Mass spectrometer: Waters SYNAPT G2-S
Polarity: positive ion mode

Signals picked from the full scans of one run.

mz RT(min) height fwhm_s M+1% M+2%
446.1301 9.39 7.6e2 49 - -
505.1036 9.39 7.2e2 155 - -
187.1441 9.45 3.2e3 86 - -
180.1019 9.45 9.3e2 70 - -
813.6196 9.45 7.9e2 24 - -
170.1371 9.45 7.1e2 354 - -
225.1442 9.53 7.4e2 148 - -
375.0976 9.59 1.1e3 155 - -
688.2061 9.59 1.0e3 20 - -
512.4131 9.59 9.3e2 286 - -
495.2655 9.59 8.2e2 32 - -
195.1135 9.59 7.5e2 49 - -
504.1069 9.65 7.8e2 212 - -
269.2663 9.65 7.4e2 217 - -
200.1278 9.65 7.4e2 143 - -
303.1178 9.73 9.2e2 33 - -
162.1120 9.79 4.5e3 17 - -
762.2164 9.79 3.3e3 185 17 15
266.9990 9.79 1.2e3 138 - -
845.7003 9.79 9.7e2 66 - -
428.2847 9.79 7.1e2 69 - -
192.1230 9.87 3.9e3 70 - -
401.2382 9.87 8.2e2 106 - -
193.1300 9.87 7.9e2 101 - -
186.1234 9.87 7.5e2 57 - -
813.6299 9.93 8.2e2 107 - -
173.1284 10.01 2.2e3 57 - -
280.1736 10.01 1.1e3 32 - -
138.0913 10.01 9.4e2 139 - -
255.1337 10.07 9.0e2 29 - -
465.3461 10.07 7.7e2 24 - -
536.1643 10.12 1.2e3 150 - -
763.2145 10.12 1.2e3 217 - -
381.0780 10.12 1.1e3 62 - -
146.0929 10.20 1.0e3 61 - -
209.1655 10.20 8.0e2 86 - -
357.2489 10.26 1.2e4 74 22 4
160.1331 10.26 9.1e2 57 - -
179.1284 10.26 9.0e2 45 - -
445.2637 10.26 8.4e2 77 - -
222.1327 10.34 7.2e2 77 - -
236.1491 10.40 1.9e3 49 - -
252.1699 10.40 1.2e3 302 - -
416.0357 10.40 8.8e2 208 - -
395.2036 10.40 8.3e2 52 - -
465.3400 10.48 8.6e2 62 - -
214.2527 10.48 7.5e2 196 - -
121.0397 10.54 8.5e2 205 - -
829.6558 10.54 7.4e2 40 - -
309.2181 10.60 1.3e3 69 - -
688.1885 10.60 8.0e2 33 - -
145.0975 10.68 1.4e3 52 - -
775.6166 10.68 7.3e2 42 - -
343.2327 10.74 7.5e2 52 - -
310.2012 10.88 5.2e3 20 13 -
258.1098 10.88 2.6e3 13 - -
343.2950 10.88 2.1e3 52 - -
104.1067 10.88 1.3e3 20 - -
195.1131 10.88 1.1e3 17 - -
371.3263 10.88 1.1e3 54 - -
427.3868 10.88 9.8e2 42 - -
328.2102 10.88 7.8e2 32 - -
240.2320 10.96 1.0e4 419 17 -
268.2630 10.96 4.3e3 391 - -
296.2943 10.96 1.7e3 123 - -
237.1595 10.96 1.5e3 20 - -
786.5941 10.96 1.2e3 29 - -
307.2012 10.96 1.2e3 25 - -
227.1830 10.96 1.0e3 159 - -
196.8691 10.96 9.9e2 29 - -
110.0712 10.96 8.7e2 37 - -
129.1022 10.96 8.5e2 45 - -
836.2251 11.02 1.7e3 40 - -
250.1289 11.02 9.0e2 54 - -
468.3877 11.02 8.1e2 65 - -
752.2330 11.08 8.0e2 203 - -
348.0698 11.16 2.9e3 17 - -
136.0621 11.16 1.6e3 37 - -
310.1482 11.16 1.1e3 20 - -
146.0638 11.21 6.4e3 24 - -
815.6566 11.21 7.3e2 86 - -
536.1595 11.29 7.7e2 29 - -
415.2515 11.29 7.7e2 383 - -
354.1752 11.35 7.7e2 82 - -
556.4398 11.35 7.5e2 114 - -
266.1226 11.49 1.1e3 29 - -
369.2486 11.69 1.4e4 89 21 -
356.1904 11.69 1.3e3 20 - -
185.1291 11.69 9.2e2 111 - -
613.1782 11.69 7.9e2 102 - -
409.2811 11.77 1.9e3 179 - -
664.4467 11.77 8.4e2 45 - -
365.2755 11.77 7.2e2 268 - -
428.0347 11.83 1.6e3 32 - -
384.2208 11.83 7.3e2 143 - -
282.1535 11.91 1.3e3 24 - -
236.1649 12.24 7.1e2 191 - -
752.2300 12.30 9.2e2 99 - -
217.1049 12.30 9.2e2 175 - -
312.1645 12.38 1.2e3 20 - -
